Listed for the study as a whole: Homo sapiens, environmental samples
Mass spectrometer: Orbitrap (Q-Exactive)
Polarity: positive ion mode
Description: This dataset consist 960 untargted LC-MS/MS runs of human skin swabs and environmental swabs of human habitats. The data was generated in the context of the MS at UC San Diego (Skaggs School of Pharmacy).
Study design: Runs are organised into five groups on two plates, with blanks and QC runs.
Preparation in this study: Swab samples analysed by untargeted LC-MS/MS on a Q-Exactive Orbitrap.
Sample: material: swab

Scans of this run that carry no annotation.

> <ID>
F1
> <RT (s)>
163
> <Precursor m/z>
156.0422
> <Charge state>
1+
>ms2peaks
mass_to_charge 78.9983 i 8.0
mass_to_charge 97.0080 i 32.4
mass_to_charge 97.0662 i 7.5
mass_to_charge 106.9922 i 43.4
mass_to_charge 113.9652 i 25.9
mass_to_charge 115.9642 i 9.8
mass_to_charge 125.0026 i 100.0
mass_to_charge 126.9556 i 8.8
mass_to_charge 131.9759 i 12.6
mass_to_charge 156.0420 i 61.0
END

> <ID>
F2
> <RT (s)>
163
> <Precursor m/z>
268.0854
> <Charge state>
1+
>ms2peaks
mass_to_charge 105.0347 i 7.7
mass_to_charge 140.0968 i 2.2
mass_to_charge 189.0447 i 4.3
mass_to_charge 227.0591 i 41.4
mass_to_charge 228.0643 i 2.4
mass_to_charge 245.0468 i 6.9
mass_to_charge 245.0692 i 100.0
mass_to_charge 246.0774 i 10.8
mass_to_charge 263.0803 i 54.0
mass_to_charge 264.0873 i 3.7
END

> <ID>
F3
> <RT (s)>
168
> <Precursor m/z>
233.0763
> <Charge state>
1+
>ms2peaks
mass_to_charge 88.0225 i 6.8
mass_to_charge 99.9883 i 12.7
mass_to_charge 117.9978 i 15.3
mass_to_charge 118.0872 i 2.8
mass_to_charge 188.9698 i 2.6
mass_to_charge 193.9330 i 3.3
mass_to_charge 206.9811 i 4.7
mass_to_charge 210.9544 i 4.1
mass_to_charge 229.9965 i 3.0
mass_to_charge 233.0759 i 100.0
END

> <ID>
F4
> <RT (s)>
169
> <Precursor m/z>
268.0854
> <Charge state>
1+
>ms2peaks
mass_to_charge 105.0349 i 9.3
mass_to_charge 171.0346 i 6.5
mass_to_charge 189.0446 i 3.9
mass_to_charge 227.0587 i 42.7
mass_to_charge 228.0641 i 5.7
mass_to_charge 245.0474 i 7.1
mass_to_charge 245.0692 i 100.0
mass_to_charge 246.0769 i 12.7
mass_to_charge 263.0798 i 52.6
mass_to_charge 264.0876 i 8.1
END

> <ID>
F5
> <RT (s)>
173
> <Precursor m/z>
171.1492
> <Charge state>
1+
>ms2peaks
mass_to_charge 83.0870 i 48.5
mass_to_charge 89.0725 i 63.4
mass_to_charge 97.1028 i 82.2
mass_to_charge 107.0872 i 17.7
mass_to_charge 125.0979 i 26.8
mass_to_charge 125.9612 i 14.8
mass_to_charge 130.9682 i 23.5
mass_to_charge 148.9791 i 72.6
mass_to_charge 150.0142 i 17.7
mass_to_charge 171.1518 i 100.0
END

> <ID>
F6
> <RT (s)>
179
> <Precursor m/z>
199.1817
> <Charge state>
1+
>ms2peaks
mass_to_charge 100.0761 i 29.9
mass_to_charge 114.9717 i 28.8
mass_to_charge 125.0026 i 31.1
mass_to_charge 128.9508 i 100.0
mass_to_charge 135.9452 i 39.9
mass_to_charge 146.9613 i 69.7
mass_to_charge 153.9557 i 25.9
mass_to_charge 158.9613 i 42.5
mass_to_charge 176.9741 i 19.7
mass_to_charge 199.1808 i 35.2
END

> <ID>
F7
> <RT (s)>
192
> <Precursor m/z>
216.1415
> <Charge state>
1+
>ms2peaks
mass_to_charge 80.9486 i 10.3
mass_to_charge 92.0535 i 10.7
mass_to_charge 142.1569 i 3.0
mass_to_charge 152.9804 i 3.1
mass_to_charge 157.0260 i 21.4
mass_to_charge 176.1488 i 13.5
mass_to_charge 194.9430 i 29.6
mass_to_charge 199.8307 i 3.1
mass_to_charge 212.9543 i 5.6
mass_to_charge 216.1415 i 100.0
END

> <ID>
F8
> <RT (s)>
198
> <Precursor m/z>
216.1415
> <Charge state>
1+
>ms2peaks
mass_to_charge 80.9490 i 4.9
mass_to_charge 92.0538 i 13.3
mass_to_charge 111.0452 i 2.2
mass_to_charge 157.0258 i 19.9
mass_to_charge 160.8800 i 2.3
mass_to_charge 176.1479 i 5.4
mass_to_charge 194.9427 i 21.8
mass_to_charge 212.9548 i 8.1
mass_to_charge 216.1411 i 100.0
END

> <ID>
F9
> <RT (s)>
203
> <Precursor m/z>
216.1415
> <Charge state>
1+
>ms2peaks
mass_to_charge 78.9259 i 1.8
mass_to_charge 80.9490 i 4.2
mass_to_charge 92.0540 i 10.1
mass_to_charge 130.0332 i 1.9
mass_to_charge 157.0260 i 14.2
mass_to_charge 173.0819 i 3.0
mass_to_charge 176.1489 i 10.2
mass_to_charge 194.9427 i 14.8
mass_to_charge 212.9529 i 3.0
mass_to_charge 216.1414 i 100.0
END

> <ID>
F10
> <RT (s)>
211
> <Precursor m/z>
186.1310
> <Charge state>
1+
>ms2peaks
mass_to_charge 75.0267 i 17.0
mass_to_charge 79.0216 i 39.4
mass_to_charge 88.0220 i 23.0
mass_to_charge 93.0370 i 41.4
mass_to_charge 95.0163 i 24.4
mass_to_charge 145.1040 i 20.0
mass_to_charge 163.1147 i 100.0
mass_to_charge 163.9400 i 17.2
mass_to_charge 164.1170 i 13.6
mass_to_charge 181.9504 i 13.3
END

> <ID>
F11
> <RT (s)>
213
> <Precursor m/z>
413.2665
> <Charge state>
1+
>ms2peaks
mass_to_charge 103.8673 i 20.8
mass_to_charge 189.0172 i 25.7
mass_to_charge 204.1056 i 21.6
mass_to_charge 227.1455 i 21.7
mass_to_charge 240.7421 i 20.9
mass_to_charge 291.7794 i 28.5
mass_to_charge 301.1451 i 100.0
END

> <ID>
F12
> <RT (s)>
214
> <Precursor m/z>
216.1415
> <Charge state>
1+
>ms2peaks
mass_to_charge 79.0184 i 1.3
mass_to_charge 80.9487 i 4.3
mass_to_charge 90.9775 i 1.4
mass_to_charge 92.0531 i 12.0
mass_to_charge 130.0335 i 2.1
mass_to_charge 157.0258 i 12.2
mass_to_charge 176.1485 i 12.1
mass_to_charge 194.9419 i 14.6
mass_to_charge 212.9542 i 5.6
mass_to_charge 216.1411 i 100.0
END

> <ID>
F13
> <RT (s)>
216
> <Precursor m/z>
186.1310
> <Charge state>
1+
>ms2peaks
mass_to_charge 75.0267 i 14.5
mass_to_charge 79.0215 i 32.6
mass_to_charge 88.0219 i 17.7
mass_to_charge 93.0370 i 39.2
mass_to_charge 95.0163 i 25.5
mass_to_charge 145.1042 i 17.3
mass_to_charge 163.1146 i 100.0
mass_to_charge 163.9405 i 12.2
mass_to_charge 164.1172 i 12.0
mass_to_charge 181.9505 i 10.0
END

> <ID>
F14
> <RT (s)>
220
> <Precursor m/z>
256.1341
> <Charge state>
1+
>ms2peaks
mass_to_charge 84.9608 i 4.5
mass_to_charge 140.0681 i 100.0
mass_to_charge 158.9286 i 2.6
mass_to_charge 161.8928 i 2.4
mass_to_charge 176.9379 i 3.4
mass_to_charge 204.9359 i 3.8
mass_to_charge 222.9467 i 3.3
mass_to_charge 232.9311 i 12.8
mass_to_charge 250.9407 i 7.5
mass_to_charge 256.1336 i 31.9
END

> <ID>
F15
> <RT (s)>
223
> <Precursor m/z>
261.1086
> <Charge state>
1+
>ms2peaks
mass_to_charge 90.9772 i 100.0
mass_to_charge 91.0458 i 8.7
mass_to_charge 149.0253 i 40.5
mass_to_charge 162.9456 i 11.9
mass_to_charge 220.9353 i 13.4
mass_to_charge 237.9115 i 12.6
END

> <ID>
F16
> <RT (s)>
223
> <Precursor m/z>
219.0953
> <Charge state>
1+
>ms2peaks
mass_to_charge 83.0764 i 2.1
mass_to_charge 90.9771 i 83.1
mass_to_charge 99.0728 i 1.7
mass_to_charge 119.0868 i 2.4
mass_to_charge 158.9504 i 2.1
mass_to_charge 172.9541 i 7.7
mass_to_charge 175.0299 i 3.6
mass_to_charge 203.1460 i 11.8
mass_to_charge 205.1606 i 2.3
mass_to_charge 219.0948 i 100.0
END

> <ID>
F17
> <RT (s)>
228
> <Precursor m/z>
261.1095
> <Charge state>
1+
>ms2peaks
mass_to_charge 88.0771 i 2.9
mass_to_charge 90.9780 i 31.3
mass_to_charge 116.0540 i 4.8
mass_to_charge 149.0250 i 14.1
mass_to_charge 214.2196 i 15.2
mass_to_charge 237.9117 i 4.9
mass_to_charge 261.1085 i 100.0
END

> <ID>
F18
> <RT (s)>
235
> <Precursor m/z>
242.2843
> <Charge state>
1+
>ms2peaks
mass_to_charge 81.0712 i 2.9
mass_to_charge 95.0869 i 1.7
mass_to_charge 142.1611 i 10.0
mass_to_charge 161.1348 i 2.9
mass_to_charge 179.1452 i 2.7
mass_to_charge 180.1777 i 3.4
mass_to_charge 184.2088 i 3.3
mass_to_charge 186.2245 i 4.5
mass_to_charge 226.1840 i 18.3
mass_to_charge 242.2882 i 100.0
END

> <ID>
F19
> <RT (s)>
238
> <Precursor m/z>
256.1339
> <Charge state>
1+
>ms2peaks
mass_to_charge 84.9609 i 4.2
mass_to_charge 109.1018 i 3.6
mass_to_charge 140.0681 i 100.0
mass_to_charge 193.1613 i 4.0
mass_to_charge 204.9361 i 4.6
mass_to_charge 232.9301 i 10.8
mass_to_charge 250.9411 i 6.5
mass_to_charge 256.1343 i 42.9
END

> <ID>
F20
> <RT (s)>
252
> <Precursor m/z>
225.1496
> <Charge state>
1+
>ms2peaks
mass_to_charge 83.0868 i 5.9
mass_to_charge 90.9771 i 98.9
mass_to_charge 93.0707 i 4.1
mass_to_charge 95.0871 i 6.1
mass_to_charge 100.1124 i 20.2
mass_to_charge 125.0727 i 8.1
mass_to_charge 143.1191 i 4.0
mass_to_charge 158.9639 i 13.9
mass_to_charge 163.0047 i 5.0
mass_to_charge 225.1484 i 100.0
END

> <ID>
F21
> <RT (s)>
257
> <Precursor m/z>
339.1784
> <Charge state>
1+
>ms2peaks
mass_to_charge 96.9218 i 2.6
mass_to_charge 109.1024 i 2.8
mass_to_charge 287.2052 i 4.8
mass_to_charge 305.2149 i 5.2
mass_to_charge 323.2258 i 12.2
mass_to_charge 339.1782 i 100.0
END

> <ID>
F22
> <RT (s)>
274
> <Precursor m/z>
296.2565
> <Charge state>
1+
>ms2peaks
mass_to_charge 81.0713 i 8.0
mass_to_charge 90.9778 i 5.4
mass_to_charge 95.0866 i 9.7
mass_to_charge 107.0866 i 7.2
mass_to_charge 186.9258 i 5.2
mass_to_charge 232.9305 i 31.4
mass_to_charge 237.8128 i 5.2
mass_to_charge 250.9402 i 17.7
mass_to_charge 275.7297 i 5.3
mass_to_charge 296.2565 i 100.0
END

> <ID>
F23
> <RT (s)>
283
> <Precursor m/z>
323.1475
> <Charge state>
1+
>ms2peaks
mass_to_charge 83.0867 i 8.7
mass_to_charge 95.0865 i 12.9
mass_to_charge 109.1020 i 5.7
mass_to_charge 217.1602 i 6.8
mass_to_charge 245.2264 i 6.3
mass_to_charge 251.1263 i 15.5
mass_to_charge 272.2679 i 6.0
mass_to_charge 287.2029 i 7.4
mass_to_charge 305.2142 i 11.2
mass_to_charge 323.1518 i 100.0
END

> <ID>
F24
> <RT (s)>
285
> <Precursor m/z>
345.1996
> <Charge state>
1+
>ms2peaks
mass_to_charge 80.9489 i 7.3
mass_to_charge 83.0865 i 7.2
mass_to_charge 111.0813 i 4.0
mass_to_charge 139.0769 i 4.9
mass_to_charge 149.0974 i 6.6
mass_to_charge 175.0961 i 25.2
mass_to_charge 188.2106 i 3.6
mass_to_charge 203.1084 i 7.2
mass_to_charge 285.1899 i 3.8
mass_to_charge 345.2025 i 100.0
END

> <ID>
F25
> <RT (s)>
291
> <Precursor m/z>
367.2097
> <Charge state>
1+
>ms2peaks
mass_to_charge 140.0690 i 4.3
mass_to_charge 157.1141 i 2.9
mass_to_charge 200.1918 i 3.5
mass_to_charge 287.2047 i 4.1
mass_to_charge 323.2255 i 3.7
mass_to_charge 327.1987 i 5.6
mass_to_charge 332.1935 i 3.1
mass_to_charge 367.2080 i 100.0
END

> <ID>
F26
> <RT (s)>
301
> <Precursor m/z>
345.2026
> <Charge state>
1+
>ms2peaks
mass_to_charge 81.0712 i 14.1
mass_to_charge 83.0868 i 11.5
mass_to_charge 95.0171 i 5.5
mass_to_charge 95.0869 i 12.6
mass_to_charge 97.1025 i 14.7
mass_to_charge 109.1022 i 5.7
mass_to_charge 123.1176 i 8.4
mass_to_charge 245.2290 i 5.4
mass_to_charge 284.2985 i 13.0
mass_to_charge 345.2035 i 100.0
END

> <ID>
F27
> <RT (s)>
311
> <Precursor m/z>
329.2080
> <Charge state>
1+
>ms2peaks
mass_to_charge 124.0869 i 13.7
mass_to_charge 155.0210 i 6.6
mass_to_charge 165.1134 i 12.2
mass_to_charge 171.0136 i 34.9
mass_to_charge 207.1235 i 19.5
mass_to_charge 239.1122 i 8.1
mass_to_charge 285.1836 i 8.5
mass_to_charge 295.2320 i 6.1
mass_to_charge 307.2161 i 8.5
mass_to_charge 329.2076 i 100.0
END

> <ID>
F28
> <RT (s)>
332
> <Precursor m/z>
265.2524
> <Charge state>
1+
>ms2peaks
mass_to_charge 81.0704 i 79.9
mass_to_charge 83.0861 i 76.1
mass_to_charge 95.0860 i 100.0
mass_to_charge 97.1016 i 63.5
mass_to_charge 98.9846 i 40.8
mass_to_charge 109.1014 i 65.7
mass_to_charge 121.1014 i 46.8
mass_to_charge 123.1169 i 39.8
mass_to_charge 135.1168 i 48.4
mass_to_charge 247.2418 i 73.9
END

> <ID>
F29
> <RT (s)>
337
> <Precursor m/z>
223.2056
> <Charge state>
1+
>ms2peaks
mass_to_charge 113.9654 i 83.6
mass_to_charge 131.9761 i 29.9
mass_to_charge 141.9606 i 60.2
mass_to_charge 155.9770 i 96.5
mass_to_charge 156.9838 i 37.6
mass_to_charge 159.9715 i 80.8
mass_to_charge 174.9958 i 21.4
mass_to_charge 177.9591 i 70.8
mass_to_charge 200.9756 i 96.3
mass_to_charge 223.2094 i 100.0
END

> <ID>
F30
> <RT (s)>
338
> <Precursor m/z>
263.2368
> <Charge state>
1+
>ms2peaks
mass_to_charge 81.0704 i 73.8
mass_to_charge 83.0860 i 44.2
mass_to_charge 95.0859 i 72.9
mass_to_charge 97.1015 i 33.9
mass_to_charge 109.1014 i 54.3
mass_to_charge 121.1012 i 48.3
mass_to_charge 135.1168 i 38.6
mass_to_charge 149.1322 i 33.5
mass_to_charge 247.2417 i 36.7
mass_to_charge 263.2408 i 100.0
END

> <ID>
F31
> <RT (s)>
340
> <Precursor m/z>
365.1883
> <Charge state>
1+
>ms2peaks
mass_to_charge 279.1033 i 12.0
mass_to_charge 281.1199 i 23.4
mass_to_charge 299.1299 i 27.5
mass_to_charge 301.1455 i 100.0
mass_to_charge 302.1488 i 18.9
mass_to_charge 303.1474 i 19.3
mass_to_charge 319.1559 i 99.5
mass_to_charge 320.1595 i 18.7
mass_to_charge 321.1565 i 12.9
mass_to_charge 337.1667 i 13.9
END

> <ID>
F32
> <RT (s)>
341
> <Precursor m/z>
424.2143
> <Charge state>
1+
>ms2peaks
mass_to_charge 333.1497 i 6.8
mass_to_charge 335.1663 i 34.9
mass_to_charge 336.1762 i 8.0
mass_to_charge 337.1432 i 4.8
mass_to_charge 337.1819 i 100.0
mass_to_charge 338.1850 i 27.2
mass_to_charge 339.1852 i 4.3
mass_to_charge 353.1774 i 9.3
mass_to_charge 355.1925 i 97.0
mass_to_charge 356.1957 i 26.1
END

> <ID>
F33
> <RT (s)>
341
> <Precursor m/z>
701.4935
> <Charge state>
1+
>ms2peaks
mass_to_charge 87.0451 i 3.1
mass_to_charge 89.0601 i 9.2
mass_to_charge 90.9771 i 46.8
mass_to_charge 133.0875 i 5.9
mass_to_charge 327.1896 i 4.1
mass_to_charge 327.2266 i 100.0
mass_to_charge 328.2295 i 21.9
mass_to_charge 373.1867 i 3.9
mass_to_charge 373.2319 i 97.4
mass_to_charge 374.2352 i 27.2
END

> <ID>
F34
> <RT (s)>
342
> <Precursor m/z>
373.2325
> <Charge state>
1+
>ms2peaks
mass_to_charge 81.0709 i 4.6
mass_to_charge 90.9771 i 66.7
mass_to_charge 95.0867 i 5.6
mass_to_charge 97.1025 i 5.4
mass_to_charge 111.1179 i 2.4
mass_to_charge 327.1918 i 6.4
mass_to_charge 327.2265 i 100.0
mass_to_charge 328.2294 i 24.9
mass_to_charge 329.2495 i 8.0
mass_to_charge 373.2322 i 27.2
END

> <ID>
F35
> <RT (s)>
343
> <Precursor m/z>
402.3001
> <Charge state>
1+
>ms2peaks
mass_to_charge 129.0183 i 11.5
mass_to_charge 133.0647 i 58.0
mass_to_charge 141.0909 i 22.6
mass_to_charge 185.0805 i 6.6
mass_to_charge 189.1272 i 32.4
mass_to_charge 245.1899 i 7.3
mass_to_charge 273.1481 i 100.0
mass_to_charge 274.1515 i 20.5
mass_to_charge 329.2106 i 55.5
mass_to_charge 330.2139 i 17.1
END

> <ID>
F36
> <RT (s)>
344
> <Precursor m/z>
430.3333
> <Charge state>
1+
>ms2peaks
mass_to_charge 81.0709 i 15.3
mass_to_charge 83.0866 i 8.8
mass_to_charge 95.0869 i 6.4
mass_to_charge 109.1026 i 16.8
mass_to_charge 111.1179 i 7.9
mass_to_charge 251.0486 i 7.3
mass_to_charge 267.2701 i 7.0
mass_to_charge 391.2812 i 100.0
mass_to_charge 413.2814 i 46.4
mass_to_charge 414.2809 i 9.8
END

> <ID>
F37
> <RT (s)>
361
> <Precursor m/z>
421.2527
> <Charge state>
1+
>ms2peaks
mass_to_charge 189.0061 i 13.6
mass_to_charge 335.1660 i 20.0
mass_to_charge 337.1821 i 25.4
mass_to_charge 339.1971 i 14.7
mass_to_charge 355.1991 i 23.7
mass_to_charge 357.2079 i 100.0
mass_to_charge 358.2115 i 23.2
mass_to_charge 359.2077 i 18.0
mass_to_charge 375.2177 i 52.2
mass_to_charge 376.2289 i 15.4
END

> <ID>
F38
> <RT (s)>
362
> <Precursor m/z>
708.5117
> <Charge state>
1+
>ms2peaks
mass_to_charge 383.1395 i 29.2
mass_to_charge 439.2031 i 59.7
mass_to_charge 495.2654 i 100.0
mass_to_charge 496.2682 i 46.4
mass_to_charge 551.3275 i 53.1
mass_to_charge 552.3310 i 26.8
mass_to_charge 607.3903 i 50.6
mass_to_charge 608.3930 i 25.9
mass_to_charge 663.4526 i 40.7
mass_to_charge 664.4578 i 29.0
END

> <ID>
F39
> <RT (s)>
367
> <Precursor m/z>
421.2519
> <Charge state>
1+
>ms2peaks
mass_to_charge 189.0078 i 11.0
mass_to_charge 335.1665 i 19.5
mass_to_charge 337.1812 i 20.2
mass_to_charge 355.1932 i 18.2
mass_to_charge 357.2079 i 100.0
mass_to_charge 358.2113 i 30.1
mass_to_charge 359.2087 i 22.4
mass_to_charge 375.2177 i 52.8
mass_to_charge 376.2276 i 10.5
mass_to_charge 377.2196 i 11.2
END

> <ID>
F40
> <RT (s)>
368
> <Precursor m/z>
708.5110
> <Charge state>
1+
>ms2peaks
mass_to_charge 383.1401 i 27.2
mass_to_charge 439.2028 i 54.1
mass_to_charge 440.2058 i 22.6
mass_to_charge 495.2650 i 100.0
mass_to_charge 496.2684 i 46.1
mass_to_charge 551.3277 i 47.1
mass_to_charge 607.3904 i 50.3
mass_to_charge 608.3936 i 29.7
mass_to_charge 663.4523 i 38.7
mass_to_charge 664.4562 i 26.9
END

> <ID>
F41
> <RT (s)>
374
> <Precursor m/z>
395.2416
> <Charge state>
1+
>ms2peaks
mass_to_charge 95.0869 i 9.0
mass_to_charge 97.1023 i 6.5
mass_to_charge 110.0723 i 6.0
mass_to_charge 189.0065 i 8.0
mass_to_charge 303.2328 i 10.1
mass_to_charge 320.9799 i 5.8
mass_to_charge 331.1847 i 10.0
mass_to_charge 349.1966 i 8.2
mass_to_charge 349.2398 i 32.7
mass_to_charge 395.2397 i 100.0
END

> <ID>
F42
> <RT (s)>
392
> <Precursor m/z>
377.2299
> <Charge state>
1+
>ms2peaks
mass_to_charge 85.0773 i 5.0
mass_to_charge 89.0607 i 4.4
mass_to_charge 97.1027 i 3.3
mass_to_charge 100.0770 i 16.2
mass_to_charge 108.9370 i 3.7
mass_to_charge 112.0879 i 4.3
mass_to_charge 151.0978 i 7.3
mass_to_charge 156.1381 i 100.0
mass_to_charge 157.1433 i 18.0
END

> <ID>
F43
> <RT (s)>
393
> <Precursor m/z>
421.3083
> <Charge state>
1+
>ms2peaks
mass_to_charge 85.0775 i 0.6
mass_to_charge 89.0610 i 0.7
mass_to_charge 110.0723 i 0.6
mass_to_charge 112.0885 i 0.5
mass_to_charge 309.1854 i 5.7
mass_to_charge 310.1928 i 1.8
mass_to_charge 365.2470 i 20.4
mass_to_charge 366.2506 i 6.0
mass_to_charge 367.2614 i 1.0
mass_to_charge 421.3094 i 100.0
END

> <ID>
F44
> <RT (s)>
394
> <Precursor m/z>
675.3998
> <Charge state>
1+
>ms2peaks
mass_to_charge 98.9845 i 22.2
mass_to_charge 117.0925 i 2.1
mass_to_charge 146.9334 i 15.1
mass_to_charge 226.8785 i 5.5
mass_to_charge 226.8994 i 100.0
mass_to_charge 228.8976 i 2.6
END

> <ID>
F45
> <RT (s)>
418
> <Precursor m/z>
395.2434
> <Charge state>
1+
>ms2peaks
mass_to_charge 85.0775 i 9.5
mass_to_charge 110.0721 i 7.3
mass_to_charge 174.9925 i 9.1
mass_to_charge 177.0077 i 6.9
mass_to_charge 189.0084 i 8.2
mass_to_charge 303.2333 i 10.3
mass_to_charge 331.1837 i 11.1
mass_to_charge 349.1970 i 12.3
mass_to_charge 349.2418 i 35.8
mass_to_charge 395.2414 i 100.0
END

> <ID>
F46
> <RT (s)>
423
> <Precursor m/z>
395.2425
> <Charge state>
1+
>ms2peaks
mass_to_charge 85.0769 i 6.6
mass_to_charge 110.0724 i 6.8
mass_to_charge 173.0125 i 9.2
mass_to_charge 174.9914 i 8.3
mass_to_charge 177.0077 i 5.7
mass_to_charge 303.2344 i 8.3
mass_to_charge 331.1831 i 19.5
mass_to_charge 349.1963 i 10.9
mass_to_charge 349.2407 i 44.4
mass_to_charge 395.2409 i 100.0
END

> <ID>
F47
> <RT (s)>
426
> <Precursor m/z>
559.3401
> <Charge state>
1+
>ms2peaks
mass_to_charge 95.0495 i 5.4
mass_to_charge 127.0212 i 5.7
mass_to_charge 128.9229 i 6.8
mass_to_charge 204.9540 i 11.0
mass_to_charge 222.9644 i 62.6
mass_to_charge 223.9707 i 5.4
mass_to_charge 279.0269 i 100.0
mass_to_charge 280.0296 i 15.2
mass_to_charge 281.0286 i 5.9
mass_to_charge 335.0889 i 17.6
END

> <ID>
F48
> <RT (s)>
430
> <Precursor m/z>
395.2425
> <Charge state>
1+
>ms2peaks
mass_to_charge 173.0130 i 4.7
mass_to_charge 174.9919 i 6.0
mass_to_charge 189.0078 i 3.7
mass_to_charge 277.1905 i 3.9
mass_to_charge 303.2324 i 7.0
mass_to_charge 331.1815 i 6.1
mass_to_charge 349.1969 i 6.9
mass_to_charge 349.2337 i 28.2
mass_to_charge 350.2445 i 4.4
mass_to_charge 395.2393 i 100.0
END

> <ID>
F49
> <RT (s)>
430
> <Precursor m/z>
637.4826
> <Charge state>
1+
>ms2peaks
mass_to_charge 177.1271 i 20.2
mass_to_charge 219.1043 i 14.0
mass_to_charge 233.1898 i 62.7
mass_to_charge 295.1692 i 28.1
mass_to_charge 349.2162 i 26.5
mass_to_charge 433.2723 i 19.0
mass_to_charge 563.4094 i 30.5
mass_to_charge 564.4088 i 15.8
mass_to_charge 619.4719 i 100.0
mass_to_charge 620.4747 i 63.2
END

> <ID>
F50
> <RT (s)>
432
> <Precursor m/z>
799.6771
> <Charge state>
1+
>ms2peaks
mass_to_charge 85.1024 i 3.1
mass_to_charge 95.0868 i 4.8
mass_to_charge 117.0917 i 3.8
mass_to_charge 121.1025 i 3.9
mass_to_charge 330.3240 i 3.3
mass_to_charge 345.8617 i 3.1
mass_to_charge 395.7309 i 2.8
mass_to_charge 493.0075 i 3.0
mass_to_charge 543.4411 i 5.8
mass_to_charge 799.6774 i 100.0
END

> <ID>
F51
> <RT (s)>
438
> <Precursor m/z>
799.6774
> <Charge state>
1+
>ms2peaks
mass_to_charge 81.0709 i 6.5
mass_to_charge 83.0867 i 3.8
mass_to_charge 85.1026 i 3.1
mass_to_charge 95.0869 i 15.4
mass_to_charge 97.1023 i 4.6
mass_to_charge 109.1024 i 4.1
mass_to_charge 172.0630 i 3.3
mass_to_charge 523.4800 i 4.2
mass_to_charge 767.6693 i 3.5
mass_to_charge 799.6787 i 100.0
END

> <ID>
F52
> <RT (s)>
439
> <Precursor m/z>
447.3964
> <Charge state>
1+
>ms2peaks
mass_to_charge 82.9898 i 100.0
mass_to_charge 85.1026 i 38.5
mass_to_charge 106.9948 i 3.8
mass_to_charge 110.0729 i 22.0
mass_to_charge 201.1297 i 6.5
mass_to_charge 219.7582 i 4.2
mass_to_charge 375.2202 i 6.1
END

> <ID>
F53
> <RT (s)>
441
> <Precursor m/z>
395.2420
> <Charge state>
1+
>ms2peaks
mass_to_charge 112.0879 i 2.6
mass_to_charge 174.9917 i 6.6
mass_to_charge 189.0076 i 2.5
mass_to_charge 303.2315 i 5.3
mass_to_charge 331.1841 i 8.6
mass_to_charge 349.1961 i 4.5
mass_to_charge 349.2340 i 30.7
mass_to_charge 350.2009 i 2.7
mass_to_charge 350.2429 i 10.7
mass_to_charge 395.2408 i 100.0
END

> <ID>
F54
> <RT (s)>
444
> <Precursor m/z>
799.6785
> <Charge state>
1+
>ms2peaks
mass_to_charge 81.0712 i 6.4
mass_to_charge 83.0867 i 2.9
mass_to_charge 85.1023 i 2.5
mass_to_charge 95.0868 i 7.2
mass_to_charge 109.1021 i 2.5
mass_to_charge 123.1180 i 2.8
mass_to_charge 543.4491 i 6.3
mass_to_charge 571.4753 i 3.3
mass_to_charge 572.4792 i 2.7
mass_to_charge 799.6768 i 100.0
END

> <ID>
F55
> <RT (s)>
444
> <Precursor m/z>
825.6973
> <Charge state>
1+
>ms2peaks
mass_to_charge 81.0710 i 12.3
mass_to_charge 83.0865 i 3.7
mass_to_charge 95.0868 i 7.0
mass_to_charge 97.1023 i 3.8
mass_to_charge 121.1025 i 7.2
mass_to_charge 205.0590 i 4.6
mass_to_charge 400.4341 i 4.6
mass_to_charge 406.8384 i 4.2
mass_to_charge 571.4759 i 4.8
mass_to_charge 825.6923 i 100.0
END

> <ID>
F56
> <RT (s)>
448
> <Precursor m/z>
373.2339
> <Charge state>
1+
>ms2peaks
mass_to_charge 77.9799 i 5.0
mass_to_charge 90.9770 i 66.2
mass_to_charge 233.9544 i 5.0
mass_to_charge 327.2271 i 100.0
mass_to_charge 328.1992 i 6.4
mass_to_charge 328.2341 i 11.7
mass_to_charge 373.2387 i 24.1
END

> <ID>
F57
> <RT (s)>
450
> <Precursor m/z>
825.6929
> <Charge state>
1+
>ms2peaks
mass_to_charge 81.0707 i 4.7
mass_to_charge 83.0867 i 3.6
mass_to_charge 85.1021 i 3.8
mass_to_charge 95.0866 i 5.7
mass_to_charge 97.1021 i 3.8
mass_to_charge 109.1020 i 3.5
mass_to_charge 121.1025 i 3.3
mass_to_charge 135.1184 i 3.9
mass_to_charge 571.4771 i 4.3
mass_to_charge 825.6931 i 100.0
END

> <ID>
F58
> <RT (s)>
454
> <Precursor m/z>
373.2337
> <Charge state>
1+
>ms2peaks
mass_to_charge 85.0769 i 4.6
mass_to_charge 89.8707 i 3.3
mass_to_charge 90.9771 i 68.9
mass_to_charge 137.0822 i 3.3
mass_to_charge 141.9180 i 3.5
mass_to_charge 149.1346 i 3.9
mass_to_charge 327.1930 i 8.5
mass_to_charge 327.2265 i 100.0
mass_to_charge 328.2359 i 18.2
mass_to_charge 373.2389 i 22.4
END

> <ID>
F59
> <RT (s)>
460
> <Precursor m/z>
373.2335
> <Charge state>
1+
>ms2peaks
mass_to_charge 85.0770 i 3.3
mass_to_charge 90.9772 i 76.3
mass_to_charge 251.7873 i 3.2
mass_to_charge 262.1610 i 3.7
mass_to_charge 292.7363 i 3.0
mass_to_charge 327.2270 i 100.0
mass_to_charge 328.2307 i 29.3
mass_to_charge 373.2374 i 27.7
END

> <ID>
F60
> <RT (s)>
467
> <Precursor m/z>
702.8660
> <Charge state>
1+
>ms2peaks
mass_to_charge 80.9483 i 12.0
mass_to_charge 90.9771 i 46.9
mass_to_charge 158.9638 i 47.0
mass_to_charge 216.9258 i 8.7
mass_to_charge 226.9512 i 100.0
mass_to_charge 294.9437 i 9.9
mass_to_charge 296.8699 i 10.4
mass_to_charge 306.8978 i 6.2
mass_to_charge 362.9259 i 13.5
mass_to_charge 563.5165 i 9.1
END

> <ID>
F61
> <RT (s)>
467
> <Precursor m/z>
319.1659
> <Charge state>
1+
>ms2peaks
mass_to_charge 90.9771 i 6.1
mass_to_charge 184.8887 i 19.1
mass_to_charge 213.1158 i 2.0
mass_to_charge 234.8600 i 2.7
mass_to_charge 252.8758 i 3.5
mass_to_charge 256.8472 i 2.1
mass_to_charge 272.8586 i 2.0
mass_to_charge 274.8542 i 9.5
mass_to_charge 278.1392 i 2.3
mass_to_charge 319.1660 i 100.0
END

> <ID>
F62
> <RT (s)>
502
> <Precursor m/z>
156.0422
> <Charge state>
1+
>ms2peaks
mass_to_charge 97.0080 i 29.8
mass_to_charge 106.9922 i 41.3
mass_to_charge 111.9685 i 16.0
mass_to_charge 113.9639 i 32.3
mass_to_charge 115.9642 i 14.8
mass_to_charge 125.0026 i 100.0
mass_to_charge 126.9555 i 21.8
mass_to_charge 131.9742 i 15.2
mass_to_charge 133.9499 i 13.4
mass_to_charge 156.0420 i 52.3
END

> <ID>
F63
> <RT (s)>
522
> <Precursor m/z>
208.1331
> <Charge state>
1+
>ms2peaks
mass_to_charge 84.9611 i 23.4
mass_to_charge 107.0502 i 12.2
mass_to_charge 149.0598 i 99.4
mass_to_charge 150.0653 i 17.3
mass_to_charge 151.0405 i 7.7
mass_to_charge 184.9690 i 52.3
mass_to_charge 185.9278 i 37.9
mass_to_charge 192.1045 i 20.4
mass_to_charge 203.9382 i 100.0
mass_to_charge 208.1362 i 68.7
END
